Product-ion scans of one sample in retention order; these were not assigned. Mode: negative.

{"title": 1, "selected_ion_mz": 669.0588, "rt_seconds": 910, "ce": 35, "msms": [[632.815, 4], [477.079, 100], [475.830, 13], [474.912, 12], [459.175, 4], [457.699, 4], [326.869, 13], [191.163, 4]]}

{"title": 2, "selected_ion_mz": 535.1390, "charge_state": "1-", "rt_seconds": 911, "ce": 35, "msms": [[517.135, 5], [437.089, 91], [342.945, 100], [341.948, 4], [323.183, 25], [282.834, 7], [239.026, 13], [191.022, 3]]}

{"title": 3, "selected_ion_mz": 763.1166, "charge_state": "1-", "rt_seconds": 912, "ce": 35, "msms": [[702.906, 8], [660.725, 100], [572.939, 96], [572.307, 31], [513.143, 18], [496.876, 16], [491.319, 24], [383.338, 12], [381.252, 25]]}

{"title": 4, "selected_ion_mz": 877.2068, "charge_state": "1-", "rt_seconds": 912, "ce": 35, "msms": [[779.635, 100], [685.246, 41], [647.510, 22]]}

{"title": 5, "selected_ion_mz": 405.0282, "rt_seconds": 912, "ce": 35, "msms": [[386.983, 12], [300.946, 5], [191.038, 100]]}

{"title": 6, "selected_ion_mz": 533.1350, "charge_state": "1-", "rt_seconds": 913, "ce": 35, "msms": [[191.118, 100]]}

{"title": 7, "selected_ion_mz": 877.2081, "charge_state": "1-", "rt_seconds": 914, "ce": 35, "msms": [[841.154, 33], [782.951, 19], [779.436, 100], [687.095, 62], [685.335, 10], [675.856, 48], [387.214, 15]]}

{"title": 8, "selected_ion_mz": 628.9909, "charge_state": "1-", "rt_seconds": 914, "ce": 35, "msms": [[586.180, 10], [542.179, 22], [530.138, 35], [470.269, 61], [456.110, 48], [438.072, 18], [436.801, 100], [367.060, 29], [318.876, 28]]}

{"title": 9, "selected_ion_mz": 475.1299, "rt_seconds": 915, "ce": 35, "msms": [[456.983, 100], [438.995, 7], [431.035, 8], [412.903, 24], [385.141, 9], [376.249, 3], [371.007, 16], [341.212, 5], [261.262, 4]]}

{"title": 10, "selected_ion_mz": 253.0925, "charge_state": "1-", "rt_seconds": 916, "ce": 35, "msms": [[207.125, 100]]}

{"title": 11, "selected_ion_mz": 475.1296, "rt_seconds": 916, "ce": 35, "msms": [[456.993, 100], [453.083, 5], [438.823, 4], [431.024, 7], [413.042, 45], [395.097, 9], [385.783, 3], [370.996, 32], [341.044, 7]]}

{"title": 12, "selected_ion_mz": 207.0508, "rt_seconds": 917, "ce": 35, "msms": [[161.054, 100], [100.943, 10], [70.952, 4]]}

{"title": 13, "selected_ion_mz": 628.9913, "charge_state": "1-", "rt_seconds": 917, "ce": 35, "msms": [[585.395, 75], [557.999, 36], [468.268, 14], [438.186, 100], [436.971, 54], [333.122, 41], [191.054, 12]]}

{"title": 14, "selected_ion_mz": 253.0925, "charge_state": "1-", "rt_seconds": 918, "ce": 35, "msms": [[234.757, 4], [207.129, 100]]}

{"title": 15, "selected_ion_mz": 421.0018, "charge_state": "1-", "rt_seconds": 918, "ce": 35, "msms": [[190.984, 100]]}

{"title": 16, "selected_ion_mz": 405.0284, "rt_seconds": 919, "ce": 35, "msms": [[386.995, 17], [301.083, 5], [191.069, 100]]}

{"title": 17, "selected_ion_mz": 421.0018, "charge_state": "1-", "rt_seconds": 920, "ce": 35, "msms": [[190.984, 100]]}

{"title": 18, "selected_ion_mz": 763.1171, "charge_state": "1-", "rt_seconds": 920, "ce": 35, "msms": [[533.263, 21], [421.026, 100]]}

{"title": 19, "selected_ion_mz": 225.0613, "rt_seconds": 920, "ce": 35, "msms": [[178.998, 100]]}

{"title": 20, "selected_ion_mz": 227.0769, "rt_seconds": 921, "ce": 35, "msms": [[181.039, 100]]}

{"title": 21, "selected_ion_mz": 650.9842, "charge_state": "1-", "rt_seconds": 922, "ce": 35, "msms": [[459.073, 100]]}

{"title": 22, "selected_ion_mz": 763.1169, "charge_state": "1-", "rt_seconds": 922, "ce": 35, "msms": [[745.673, 23], [744.389, 26], [720.266, 100], [718.339, 49], [570.664, 23], [533.333, 20], [467.709, 26], [421.037, 53], [391.298, 13]]}

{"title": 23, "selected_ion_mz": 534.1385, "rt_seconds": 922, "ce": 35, "msms": [[516.941, 3], [516.124, 5], [490.717, 3], [489.909, 4], [487.687, 6], [435.965, 100], [413.771, 5], [341.915, 19]]}

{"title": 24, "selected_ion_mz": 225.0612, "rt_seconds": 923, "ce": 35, "msms": [[179.052, 100]]}

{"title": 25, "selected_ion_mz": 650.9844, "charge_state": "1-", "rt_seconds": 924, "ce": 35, "msms": [[459.046, 100]]}

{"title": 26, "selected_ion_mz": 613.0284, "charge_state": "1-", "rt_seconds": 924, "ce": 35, "msms": [[421.125, 100], [402.988, 3]]}

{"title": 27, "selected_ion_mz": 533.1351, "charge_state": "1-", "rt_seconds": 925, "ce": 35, "msms": [[516.789, 6], [446.020, 3], [443.836, 7], [435.935, 100], [387.446, 6], [341.902, 18]]}

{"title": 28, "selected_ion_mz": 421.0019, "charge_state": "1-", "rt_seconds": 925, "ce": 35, "msms": [[403.846, 5], [191.970, 100], [191.053, 88], [173.989, 4], [172.824, 4]]}

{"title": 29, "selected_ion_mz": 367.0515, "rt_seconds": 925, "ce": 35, "msms": [[349.190, 100], [307.274, 8], [245.203, 7], [235.281, 3], [193.086, 11], [189.054, 5], [174.924, 6], [168.082, 5], [158.959, 6]]}

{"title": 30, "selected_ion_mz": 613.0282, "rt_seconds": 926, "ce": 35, "msms": [[421.054, 100], [403.100, 5]]}

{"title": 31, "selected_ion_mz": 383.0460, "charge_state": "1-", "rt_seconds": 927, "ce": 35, "msms": [[365.222, 11], [341.107, 83], [338.834, 21], [336.946, 25], [321.744, 8], [321.096, 7], [310.838, 11], [278.901, 4], [267.120, 4], [191.084, 100], [178.998, 4], [142.967, 4], [132.836, 4], [113.030, 5], [110.988, 7]]}

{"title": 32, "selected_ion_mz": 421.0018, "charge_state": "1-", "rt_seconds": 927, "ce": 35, "msms": [[241.100, 3], [192.050, 87], [190.977, 100]]}

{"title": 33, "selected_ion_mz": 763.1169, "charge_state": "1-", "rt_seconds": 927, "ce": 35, "msms": [[745.764, 26], [698.237, 13], [660.970, 100], [571.618, 19], [538.146, 13], [534.388, 46], [422.262, 9]]}

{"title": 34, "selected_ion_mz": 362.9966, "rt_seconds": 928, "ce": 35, "msms": [[191.034, 100], [110.915, 3]]}

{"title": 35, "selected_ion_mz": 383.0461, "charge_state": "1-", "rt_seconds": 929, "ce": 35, "msms": [[365.190, 19], [341.203, 100], [339.822, 12], [339.122, 19], [337.300, 23], [323.214, 7], [321.368, 10], [311.040, 7], [308.890, 4], [294.934, 4], [279.129, 57], [278.267, 10], [191.171, 18], [178.894, 19], [175.188, 13], [164.154, 8]]}

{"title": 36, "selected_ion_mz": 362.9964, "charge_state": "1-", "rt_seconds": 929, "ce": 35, "msms": [[191.034, 100], [110.952, 4]]}

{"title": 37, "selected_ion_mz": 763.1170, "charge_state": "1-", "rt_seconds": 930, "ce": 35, "msms": [[665.775, 29], [660.867, 100], [640.889, 20], [452.431, 50]]}

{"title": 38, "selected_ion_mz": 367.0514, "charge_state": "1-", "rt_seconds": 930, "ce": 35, "msms": [[350.014, 9], [349.122, 100], [323.053, 27], [321.220, 7], [300.282, 50], [295.028, 12], [175.132, 19], [158.056, 8]]}

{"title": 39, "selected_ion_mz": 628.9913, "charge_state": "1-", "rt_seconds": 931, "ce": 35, "msms": [[611.030, 8], [610.062, 5], [564.565, 7], [438.884, 5], [436.900, 100], [436.099, 6], [419.232, 9], [403.267, 13], [316.088, 7], [229.249, 6], [199.980, 4]]}

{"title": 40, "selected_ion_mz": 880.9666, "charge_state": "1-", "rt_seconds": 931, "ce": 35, "msms": [[862.915, 63], [689.166, 100]]}

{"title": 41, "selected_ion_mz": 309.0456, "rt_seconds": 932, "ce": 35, "msms": [[290.915, 19], [175.101, 13], [132.968, 100], [115.027, 5]]}

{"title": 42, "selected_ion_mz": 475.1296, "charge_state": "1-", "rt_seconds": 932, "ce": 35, "msms": [[457.823, 100], [431.847, 19], [429.227, 4], [414.056, 41], [395.996, 9], [389.159, 49], [386.103, 13], [378.062, 21], [371.995, 5], [371.144, 6], [342.870, 4], [342.089, 26], [339.901, 3], [329.027, 11], [327.891, 7], [325.899, 8], [323.965, 17], [191.088, 4], [171.043, 4]]}

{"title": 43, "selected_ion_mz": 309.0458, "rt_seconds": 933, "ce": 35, "msms": [[291.228, 6], [175.052, 14], [133.039, 100], [114.969, 6]]}

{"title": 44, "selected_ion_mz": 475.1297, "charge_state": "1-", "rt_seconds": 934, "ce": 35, "msms": [[458.034, 100], [431.851, 13], [414.062, 8], [389.265, 10], [386.009, 4], [385.072, 5], [378.080, 6], [372.119, 13], [369.725, 9], [326.044, 7]]}

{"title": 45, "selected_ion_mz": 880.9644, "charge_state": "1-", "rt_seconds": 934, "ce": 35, "msms": [[746.919, 14], [688.806, 100], [605.201, 14], [576.354, 29], [573.834, 13], [496.998, 31]]}

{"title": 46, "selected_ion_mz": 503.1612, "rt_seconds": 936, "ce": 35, "msms": [[486.480, 17], [484.740, 10], [460.054, 7], [441.461, 5], [413.224, 9], [405.124, 87], [399.068, 8], [397.187, 5], [392.316, 8], [370.775, 25], [369.100, 13], [342.271, 5], [341.196, 17], [332.086, 8], [326.966, 36], [322.319, 10], [311.045, 100], [273.165, 4], [161.122, 7]]}

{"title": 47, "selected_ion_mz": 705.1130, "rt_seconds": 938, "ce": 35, "msms": [[686.521, 4], [600.947, 3], [556.574, 3], [513.014, 100], [362.921, 8]]}

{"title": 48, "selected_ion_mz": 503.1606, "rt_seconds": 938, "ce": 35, "msms": [[484.965, 27], [475.037, 5], [456.822, 18], [405.123, 100], [370.975, 14], [368.963, 27], [367.096, 15], [351.081, 15], [341.102, 6], [330.952, 19], [329.114, 19], [327.134, 91], [321.029, 5], [310.934, 12], [258.938, 9], [206.935, 7], [190.977, 17], [159.972, 4]]}

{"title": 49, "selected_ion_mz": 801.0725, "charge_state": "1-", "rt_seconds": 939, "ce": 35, "msms": [[697.221, 5], [685.073, 3], [667.255, 7], [644.663, 6], [608.947, 8], [597.528, 4], [534.818, 9], [533.289, 4], [459.042, 100], [437.695, 7], [397.202, 4]]}

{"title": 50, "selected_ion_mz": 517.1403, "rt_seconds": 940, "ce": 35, "msms": [[499.444, 72], [485.214, 51], [473.096, 79], [427.300, 100], [382.979, 86], [343.322, 56], [337.195, 79]]}

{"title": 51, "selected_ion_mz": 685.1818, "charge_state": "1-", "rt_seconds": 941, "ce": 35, "msms": [[667.226, 100], [625.221, 14], [581.163, 10], [539.258, 5], [521.300, 14], [363.056, 5], [345.080, 7], [342.909, 23], [321.027, 6], [303.103, 7]]}

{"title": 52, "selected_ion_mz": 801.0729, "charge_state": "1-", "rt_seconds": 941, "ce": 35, "msms": [[710.149, 7], [667.853, 11], [666.886, 7], [611.212, 3], [515.030, 4], [512.890, 4], [459.030, 100], [325.915, 7], [307.262, 4], [288.316, 5]]}

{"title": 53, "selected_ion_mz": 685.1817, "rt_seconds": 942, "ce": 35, "msms": [[667.307, 100], [666.678, 4], [625.215, 14], [581.305, 16], [539.073, 4], [521.190, 19], [363.065, 4], [344.905, 8], [343.074, 24], [321.110, 8], [303.111, 5]]}

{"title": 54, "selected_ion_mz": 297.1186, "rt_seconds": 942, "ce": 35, "msms": [[279.127, 8], [254.286, 3], [253.144, 5], [251.105, 100], [180.997, 4], [88.968, 7]]}

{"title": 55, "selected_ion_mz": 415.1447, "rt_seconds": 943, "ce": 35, "msms": [[369.271, 100]]}

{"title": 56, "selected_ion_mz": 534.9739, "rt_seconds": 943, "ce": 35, "msms": [[517.044, 6], [492.076, 4], [436.990, 50], [401.102, 100], [400.437, 15], [363.007, 4], [344.236, 4], [342.797, 25], [332.720, 4], [324.973, 5], [323.162, 33], [287.321, 5], [191.906, 6], [190.947, 22]]}

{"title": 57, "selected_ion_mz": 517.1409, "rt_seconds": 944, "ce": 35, "msms": [[481.505, 75], [474.931, 51], [453.013, 48], [419.086, 81], [412.846, 31], [383.002, 100], [355.024, 77], [344.911, 40], [342.861, 84], [307.307, 39], [287.055, 40], [175.183, 88]]}

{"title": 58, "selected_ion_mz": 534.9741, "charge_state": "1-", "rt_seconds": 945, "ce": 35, "msms": [[490.829, 4], [489.154, 3], [471.242, 7], [439.046, 3], [436.869, 16], [430.893, 11], [403.079, 6], [401.135, 100], [358.938, 17], [343.307, 7], [342.412, 5], [323.132, 39], [321.133, 13], [238.928, 4], [192.046, 23], [190.859, 23]]}

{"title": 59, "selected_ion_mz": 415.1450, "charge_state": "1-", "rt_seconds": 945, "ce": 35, "msms": [[369.243, 100]]}

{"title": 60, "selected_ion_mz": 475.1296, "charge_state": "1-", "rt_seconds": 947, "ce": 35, "msms": [[456.893, 100], [455.196, 23], [431.033, 12], [429.880, 4], [428.817, 4], [413.197, 24], [391.183, 3], [381.129, 6], [370.851, 22], [368.700, 8], [359.121, 4], [349.273, 6], [343.188, 5], [341.162, 10], [190.987, 22], [133.000, 28]]}

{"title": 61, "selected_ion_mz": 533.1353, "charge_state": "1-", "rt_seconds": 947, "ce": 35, "msms": [[522.958, 13], [489.014, 3], [444.740, 6], [416.783, 10], [398.651, 6], [393.307, 4], [294.936, 11], [265.149, 8], [191.050, 100], [172.936, 11]]}

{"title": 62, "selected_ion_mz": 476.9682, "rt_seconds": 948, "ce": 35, "msms": [[389.386, 5], [343.054, 47], [305.085, 100]]}

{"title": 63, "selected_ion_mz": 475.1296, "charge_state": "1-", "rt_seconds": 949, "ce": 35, "msms": [[457.062, 100], [438.236, 11], [431.354, 30], [415.329, 6], [412.949, 38], [404.772, 12], [395.082, 6], [389.154, 6], [385.259, 60], [371.072, 43], [358.906, 7], [347.151, 8], [343.043, 21], [341.053, 25], [329.387, 12], [299.060, 6], [259.288, 24], [208.907, 8], [191.099, 7], [178.873, 5], [175.046, 3], [132.927, 78]]}

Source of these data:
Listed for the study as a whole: Petroselinum crispum, blank sample
Acquired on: LTQ-FT (Thermo Fisher Scientific)
Sample: treatment: cultivation shelf grown; cultivar: Paramount; organism: Petroselinum crispum; tissue: shoot
Study: LC-MS analysis of parsley
Accession: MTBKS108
